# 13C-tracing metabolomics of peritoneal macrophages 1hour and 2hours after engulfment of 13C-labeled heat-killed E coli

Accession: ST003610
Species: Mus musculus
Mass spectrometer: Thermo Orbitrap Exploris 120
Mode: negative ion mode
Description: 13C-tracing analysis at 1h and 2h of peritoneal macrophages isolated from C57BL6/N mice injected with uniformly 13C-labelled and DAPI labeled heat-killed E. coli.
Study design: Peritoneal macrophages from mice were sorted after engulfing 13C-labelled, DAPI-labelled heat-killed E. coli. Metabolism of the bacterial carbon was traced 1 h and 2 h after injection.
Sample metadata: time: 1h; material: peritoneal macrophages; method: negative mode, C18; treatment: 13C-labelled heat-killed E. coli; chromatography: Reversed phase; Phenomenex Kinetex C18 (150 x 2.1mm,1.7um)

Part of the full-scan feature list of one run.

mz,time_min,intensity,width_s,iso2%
425.071,2.32,3.8e5,2,-
744.554,2.32,2.9e5,11,-
452.278,2.32,2.6e5,1,-
907.534,2.32,2.4e5,2,-
187.098,2.32,2.2e5,5,-
737.491,2.32,2.1e5,4,-
80.002,2.32,1.8e5,4,-
804.575,2.32,1.8e5,3,-
448.187,2.32,1.5e5,4,-
417.172,2.32,5.1e5,10,-
606.956,2.32,3.5e5,1,-
792.554,2.32,3.4e5,15,-
830.589,2.32,1.5e5,2,-
604.959,2.32,6.1e5,2,-
445.247,2.32,4.8e5,3,-
365.280,2.32,4.3e5,2,-
568.982,2.32,2.9e5,1,-
785.517,2.32,2.6e5,8,-
797.552,2.32,1.7e5,5,-
130.957,2.32,1.5e5,2,-
468.234,2.32,1.3e5,2,-
793.535,2.33,4.0e5,15,-
725.491,2.33,3.9e5,5,-
561.438,2.33,2.5e5,4,-
327.254,2.33,1.8e5,2,-
390.295,2.33,1.8e5,4,-
778.558,2.33,1.7e5,4,-
309.174,2.33,1.5e5,1,-
566.247,2.33,1.5e5,2,-
687.479,2.33,5.5e5,5,-
685.463,2.33,5.4e5,9,-
613.560,2.33,3.8e5,6,-
868.607,2.33,3.8e5,4,-
819.595,2.33,2.4e5,16,-
283.228,2.33,2.1e5,4,-
391.326,2.33,1.7e5,2,-
313.165,2.33,1.5e5,2,-
723.479,2.34,4.6e5,15,-
291.200,2.34,3.9e5,5,-
101.024,2.34,2.2e5,16,-
311.259,2.34,2.1e5,3,-
638.985,2.34,2.0e5,2,-
525.201,2.34,4.5e5,9,-
372.294,2.34,2.3e5,18,-
295.228,2.34,1.9e5,6,-
128.035,2.34,1.9e5,16,-
343.181,2.34,1.5e5,4,-
417.268,2.34,1.5e5,1,-
95.280,2.34,1.4e5,1,-
211.170,2.34,1.4e5,3,-
523.341,2.34,1.2e5,1,-
724.988,2.35,5.2e5,5,-
185.028,2.35,4.1e5,30,-
762.508,2.35,2.3e5,11,-
298.156,2.35,1.8e5,8,-
804.613,2.35,1.7e5,2,-
382.263,2.35,1.5e5,1,-
854.591,2.35,1.4e5,5,-
829.575,2.35,1.3e5,5,-
281.249,2.35,1.1e5,2,-
277.184,2.35,5.3e5,47,-
767.543,2.35,5.3e5,19,-
171.103,2.35,2.4e5,3,-
419.169,2.35,2.3e5,7,-
756.529,2.35,1.9e5,5,-
98.171,2.35,1.8e5,1,-
266.151,2.35,1.5e5,7,-
121.016,2.35,1.2e5,2,-
404.140,2.35,1.1e5,2,-
369.268,2.36,4.1e5,4,-
686.468,2.36,3.6e5,3,-
813.547,2.36,3.4e5,10,-
565.245,2.36,3.0e5,7,-
241.073,2.36,2.9e5,5,-
409.262,2.36,2.6e5,16,-
840.571,2.36,2.5e5,9,-
763.511,2.36,1.9e5,2,-
380.248,2.36,1.7e5,5,-
614.563,2.36,1.6e5,2,-
443.268,2.36,1.5e5,5,-
673.482,2.36,1.5e5,3,-
791.542,2.36,2.1e5,2,-
327.180,2.36,2.0e5,2,-
659.379,2.36,1.8e5,4,-
83.025,2.37,3.9e5,2,-
91.317,2.37,2.0e5,4,-
160.038,2.37,1.6e5,7,-
285.083,2.37,1.3e5,3,-
351.211,2.37,1.0e5,3,-
365.249,2.37,4.6e5,5,-
367.273,2.37,3.5e5,3,-
700.988,2.37,2.6e5,14,-
110.976,2.37,2.1e5,8,-
770.528,2.37,1.4e5,4,-
692.973,2.37,1.2e5,3,-
712.987,2.37,3.6e5,15,-
383.257,2.37,3.1e5,8,-
178.067,2.37,2.1e5,6,-
545.238,2.37,1.4e5,3,-
351.231,2.37,1.2e5,4,-
305.216,2.37,1.1e5,2,-
97.328,2.38,5.4e5,1,-
365.277,2.38,4.5e5,3,-
165.019,2.38,3.7e5,5,-
84.009,2.38,3.6e5,11,-
673.563,2.38,3.0e5,2,-
909.550,2.38,2.2e5,4,-
439.256,2.38,2.1e5,4,-
724.526,2.38,1.6e5,2,-
586.362,2.38,1.6e5,5,-
345.168,2.38,5.9e5,15,-
344.170,2.38,5.6e5,11,-
723.981,2.38,4.7e5,5,-
429.214,2.38,3.9e5,10,-
768.554,2.38,3.6e5,3,-
736.487,2.38,3.0e5,14,-
87.009,2.38,3.0e5,15,-
564.250,2.38,2.5e5,3,-
601.523,2.38,2.4e5,1,-
129.056,2.38,1.9e5,5,-
773.633,2.38,1.7e5,5,-
487.419,2.38,1.6e5,3,-
248.973,2.38,1.6e5,2,-
762.529,2.38,1.5e5,4,-
419.133,2.38,1.4e5,11,-
71.014,2.38,1.2e5,4,-
201.958,2.39,2.7e5,12,-
343.995,2.39,2.5e5,12,-
820.544,2.39,2.2e5,2,-
335.236,2.39,2.1e5,2,-
641.572,2.39,2.0e5,9,-
333.220,2.39,1.8e5,3,-
66.010,2.39,1.5e5,23,-
551.158,2.39,1.4e5,4,-
649.303,2.39,1.4e5,3,-
493.188,2.39,2.5e5,15,-
248.582,2.39,2.3e5,8,-
710.973,2.39,2.2e5,2,-
778.576,2.39,2.1e5,3,-
68.996,2.39,1.5e5,2,-
90.059,2.39,1.3e5,9,-
138.890,2.39,1.2e5,5,-
593.873,2.39,1.2e5,2,-
135.945,2.40,4.8e5,31,-
326.188,2.40,4.1e5,41,-
713.492,2.40,3.0e5,6,-
725.994,2.40,2.7e5,5,-
737.491,2.40,2.7e5,2,-
779.517,2.40,1.7e5,6,-
309.174,2.40,1.7e5,13,-
749.494,2.40,1.5e5,4,-
297.244,2.40,5.9e5,4,-
433.336,2.40,2.0e5,5,-
673.463,2.40,1.8e5,5,-
145.051,2.40,1.5e5,2,-
745.558,2.40,1.3e5,4,-
337.143,2.41,2.6e5,1,-
591.334,2.41,2.3e5,9,-
91.317,2.41,2.3e5,2,-
269.212,2.41,3.0e5,2,-
298.247,2.41,2.1e5,2,-
187.098,2.41,1.4e5,3,-
757.525,2.41,1.1e5,2,-
85.294,2.41,1.0e5,1,-
754.551,2.41,1.0e5,2,-
369.268,2.41,4.2e5,4,-
94.981,2.41,3.0e5,11,-
772.522,2.41,1.6e5,1,-
674.470,2.41,1.5e5,7,-
692.972,2.41,9.5e4,2,-
563.248,2.42,6.3e5,29,-
426.188,2.42,4.0e5,5,-
843.539,2.42,3.7e5,1,-
436.283,2.42,2.7e5,4,-
710.471,2.42,2.4e5,5,-
623.215,2.42,2.0e5,5,-
688.481,2.42,1.9e5,3,-
492.192,2.42,1.7e5,16,-
180.034,2.42,1.7e5,20,-
519.258,2.42,1.7e5,13,-
852.611,2.42,1.3e5,4,-
327.180,2.42,9.6e4,5,-
365.279,2.42,5.1e5,9,-
369.301,2.42,3.6e5,1,-
871.534,2.42,3.3e5,2,-
390.329,2.42,2.3e5,1,-
448.187,2.42,1.4e5,5,-
97.328,2.43,4.6e5,9,-
517.261,2.43,4.0e5,16,-
483.041,2.43,3.6e5,2,-
447.064,2.43,2.8e5,2,-
343.181,2.43,1.6e5,2,-
126.905,2.43,1.3e5,5,-
127.341,2.43,1.3e5,8,-
747.517,2.43,1.3e5,2,-
308.198,2.43,1.1e5,1,-
812.541,2.43,5.5e5,16,-
447.236,2.43,5.0e5,6,-
837.548,2.43,4.0e5,5,-
713.995,2.43,3.3e5,2,-
402.144,2.43,2.4e5,2,-
132.868,2.43,2.4e5,10,-
586.532,2.43,1.9e5,8,-
485.038,2.43,1.8e5,1,-
814.560,2.43,1.7e5,3,-
68.996,2.43,1.6e5,1,-
161.022,2.43,1.6e5,8,-
266.151,2.43,1.6e5,10,-
681.551,2.43,1.6e5,3,-
820.543,2.43,1.5e5,2,-
341.163,2.43,1.4e5,3,-
596.348,2.43,1.3e5,4,-
157.123,2.43,1.3e5,2,-
747.565,2.43,1.2e5,4,-
281.249,2.43,1.1e5,2,-
404.140,2.43,9.7e4,2,-
470.287,2.44,1.1e5,2,-
225.186,2.44,4.5e5,2,-
700.486,2.44,2.9e5,2,-
365.284,2.44,2.6e5,4,-
293.180,2.44,2.4e5,19,-
629.497,2.44,2.2e5,2,-
72.993,2.44,1.7e5,7,-
365.240,2.44,1.3e5,6,-
491.191,2.45,5.2e5,25,-
299.202,2.45,3.6e5,2,-
509.386,2.45,2.7e5,5,-
555.482,2.45,2.1e5,2,-
749.532,2.45,2.1e5,7,-
255.088,2.45,1.7e5,5,-
770.529,2.45,1.7e5,2,-
526.203,2.45,1.2e5,7,-
774.637,2.45,1.2e5,3,-
85.294,2.45,9.5e4,2,-
909.550,2.45,6.2e5,2,-
80.002,2.45,1.2e5,1,-
468.234,2.45,1.1e5,2,-
112.999,2.45,9.8e4,2,-
702.541,2.45,8.6e4,2,-
794.528,2.46,1.9e5,6,-
525.374,2.46,1.1e5,3,-
564.344,2.46,3.0e5,4,-
91.317,2.46,2.5e5,4,-
227.202,2.46,1.6e5,4,-
504.211,2.46,1.0e5,4,-
134.897,2.46,2.4e5,2,-
672.958,2.46,1.5e5,2,-
710.973,2.46,1.2e5,2,-
544.485,2.46,1.0e5,1,-
738.505,2.46,8.6e4,2,-
804.575,2.46,8.2e4,2,-
365.249,2.47,5.5e5,7,-
523.341,2.47,1.9e5,2,-
580.361,2.47,1.5e5,7,-
846.560,2.47,1.5e5,2,-
747.517,2.47,1.1e5,2,-
367.246,2.47,4.0e5,15,-
912.569,2.47,1.4e5,2,-
365.227,2.47,1.3e5,3,-
137.941,2.48,2.1e5,13,-
745.558,2.48,1.1e5,5,-
602.358,2.48,1.1e5,4,-
447.244,2.48,2.5e5,7,-
733.434,2.48,1.9e5,9,-
593.873,2.48,1.5e5,2,-
173.046,2.48,1.5e5,2,-
187.061,2.48,1.1e5,3,-
783.501,2.48,8.6e4,2,-
366.217,2.49,3.8e5,1,-
389.335,2.49,2.3e5,9,-
251.096,2.49,2.3e5,4,-
769.502,2.49,2.1e5,1,-
587.356,2.49,2.1e5,4,-
115.040,2.49,2.1e5,4,-
285.244,2.49,2.0e5,3,-
127.341,2.49,1.5e5,3,-
769.558,2.49,1.4e5,10,-
129.056,2.49,1.3e5,9,-
724.522,2.49,1.2e5,1,-
343.164,2.49,1.1e5,4,-
566.248,2.49,9.7e4,3,-
390.329,2.49,1.7e5,6,-
780.570,2.49,1.7e5,5,-
160.038,2.49,1.2e5,6,-
273.075,2.49,1.1e5,6,-
818.488,2.49,9.4e4,1,-
313.165,2.50,1.5e5,6,-
688.581,2.50,1.1e5,5,-
497.093,2.50,4.7e5,2,53
543.482,2.50,4.5e5,2,-
614.563,2.50,1.4e5,5,-
381.187,2.50,1.4e5,2,-
572.482,2.50,1.3e5,6,-
278.188,2.50,1.2e5,3,-
439.247,2.50,1.1e5,4,-
487.418,2.50,1.0e5,3,-
248.582,2.50,2.5e5,1,-
239.060,2.50,2.4e5,2,-
185.075,2.50,1.5e5,6,-
156.945,2.50,1.2e5,5,-
680.973,2.50,1.1e5,4,-
575.175,2.51,2.9e5,2,-
455.279,2.51,2.4e5,8,-
629.368,2.51,1.3e5,2,-
673.964,2.51,1.1e5,2,-
98.507,2.52,4.7e5,2,-
551.130,2.52,3.9e5,2,-
509.385,2.52,3.0e5,13,-
402.141,2.52,2.2e5,6,-
458.261,2.52,1.8e5,19,-
723.497,2.52,1.7e5,10,-
681.552,2.52,1.4e5,3,-
773.634,2.52,1.4e5,4,-
597.368,2.52,1.3e5,6,-
649.303,2.52,1.1e5,3,-
911.565,2.52,4.7e5,2,-
537.383,2.52,4.6e5,26,-
734.498,2.52,3.9e5,3,-
339.291,2.52,2.9e5,2,-
509.382,2.52,2.4e5,7,-
443.268,2.52,1.4e5,13,-
389.341,2.52,1.3e5,5,-
513.303,2.52,1.2e5,2,-
365.227,2.52,1.0e5,3,-
289.070,2.52,7.6e4,4,-
134.897,2.53,3.4e5,3,-
426.187,2.53,1.8e5,6,-
255.088,2.53,1.5e5,2,-
128.035,2.53,2.0e5,4,-
161.022,2.54,1.4e5,2,-
284.268,2.54,1.4e5,4,-
433.167,2.54,1.3e5,4,-
91.816,2.54,1.1e5,11,-
187.098,2.54,1.9e5,5,-
199.007,2.54,1.4e5,2,-
840.570,2.54,1.1e5,2,-
437.305,2.54,1.1e5,2,-
83.025,2.55,5.4e5,2,-
365.250,2.55,5.3e5,9,-
99.926,2.55,2.1e5,4,-
603.352,2.55,1.8e5,9,-
372.294,2.55,1.6e5,4,-
338.237,2.55,1.5e5,8,-
389.278,2.55,1.2e5,2,-
586.532,2.55,1.0e5,4,-
548.425,2.55,9.3e4,2,-
112.015,2.55,7.8e4,2,-
87.009,2.55,2.6e5,14,-
688.482,2.55,1.7e5,9,-
505.375,2.55,1.6e5,7,-
470.287,2.55,1.4e5,4,-
736.988,2.55,2.6e5,7,-
335.236,2.55,1.0e5,2,-
365.237,2.55,8.9e4,4,-
745.503,2.56,3.6e5,3,-
459.255,2.56,3.1e5,21,-
239.202,2.56,3.0e5,2,-
716.524,2.56,2.3e5,2,-
157.123,2.56,2.3e5,2,-
389.335,2.56,1.7e5,2,-
127.341,2.56,1.5e5,8,-
727.548,2.56,1.5e5,10,-
278.051,2.56,1.1e5,4,-
134.865,2.56,1.1e5,2,-
522.222,2.56,1.1e5,3,-
734.434,2.56,9.6e4,2,-
389.288,2.56,3.0e5,4,-
171.103,2.56,2.9e5,2,-
91.317,2.56,2.9e5,2,-
134.897,2.56,2.3e5,4,-
747.566,2.56,1.4e5,6,-
569.497,2.56,1.2e5,1,-
659.529,2.56,1.2e5,2,-
775.548,2.56,1.1e5,3,-
657.528,2.56,1.0e5,2,-
271.228,2.56,1.0e5,5,-
367.246,2.57,3.9e5,2,-
365.285,2.57,2.6e5,7,-
389.272,2.57,1.5e5,1,-
256.236,2.57,1.3e5,5,-
391.326,2.57,9.9e4,3,-
408.269,2.57,2.0e5,5,-
405.304,2.57,1.5e5,3,-
136.899,2.57,1.4e5,5,-
161.022,2.57,1.3e5,4,-
202.970,2.57,1.3e5,8,-
91.317,2.58,3.0e5,4,-
178.067,2.58,2.4e5,7,-
692.471,2.58,2.4e5,2,-
147.019,2.58,1.0e5,2,-
392.283,2.58,9.5e4,2,-
530.302,2.58,2.4e5,9,-
735.501,2.58,1.5e5,13,-
735.479,2.58,1.3e5,2,-
135.042,2.58,1.3e5,8,-
268.059,2.58,1.3e5,4,-
739.513,2.58,1.0e5,3,-
539.390,2.58,9.9e4,2,-
773.534,2.59,2.5e5,2,-
897.586,2.59,2.0e5,2,-
